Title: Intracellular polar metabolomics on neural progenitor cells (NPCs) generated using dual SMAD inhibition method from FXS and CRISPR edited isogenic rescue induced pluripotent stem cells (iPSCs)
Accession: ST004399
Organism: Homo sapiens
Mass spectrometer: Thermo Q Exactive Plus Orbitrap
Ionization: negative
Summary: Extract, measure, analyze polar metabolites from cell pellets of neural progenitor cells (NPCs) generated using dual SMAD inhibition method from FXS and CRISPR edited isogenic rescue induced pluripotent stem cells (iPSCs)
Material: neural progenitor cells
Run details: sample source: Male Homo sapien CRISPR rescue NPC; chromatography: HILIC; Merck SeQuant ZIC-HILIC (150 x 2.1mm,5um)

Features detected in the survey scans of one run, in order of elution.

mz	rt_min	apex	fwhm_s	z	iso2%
502.014	12.72	3.4e5	22	-	-
247.010	12.77	1.5e5	13	-	-
372.971	12.79	2.1e5	52	-	-
94.976	12.79	1.2e5	7	-	-
212.094	12.81	1.3e5	23	-	-
135.066	12.81	9.1e4	23	-	-
165.066	12.84	7.7e4	56	-	-
194.946	12.86	3.0e5	106	-	-
74.992	12.93	1.7e5	35	-	-
94.992	12.96	6.0e5	10	-	-
200.094	12.96	8.9e4	10	-	-
176.046	12.96	8.9e4	49	-	-
156.056	12.96	8.1e4	14	-	-
132.019	12.96	7.8e4	9	-	-
199.073	12.96	7.8e4	49	-	-
149.035	12.96	7.4e4	30	-	-
191.010	12.98	1.4e5	14	-	-
94.003	12.98	1.2e5	14	-	-
156.077	12.98	9.5e4	17	-	-
76.003	12.98	9.0e4	9	-	-
92.974	12.98	8.5e4	120	-	-
135.067	12.98	7.0e4	19	-	-
583.103	12.99	8.5e4	14	1	-
142.040	13.01	8.1e4	14	-	-
271.082	13.03	7.1e4	16	-	-
272.884	13.05	1.1e5	60	-	-
94.982	13.08	1.4e5	10	-	-
94.976	13.10	1.3e5	6	-	-
236.903	13.20	3.0e5	94	-	-
191.010	13.20	1.5e5	26	-	-
94.976	13.20	1.3e5	12	-	-
191.027	13.22	1.1e5	7	-	-
164.082	13.22	8.4e4	48	-	-
254.913	13.25	5.4e5	103	-	-
116.927	13.27	5.2e5	65	-	-
195.905	13.27	1.6e5	61	-	-
502.930	13.27	1.2e5	160	-	-
196.976	13.27	9.6e4	12	-	-
191.093	13.30	7.4e4	14	-	-
133.051	13.32	4.5e5	26	-	-
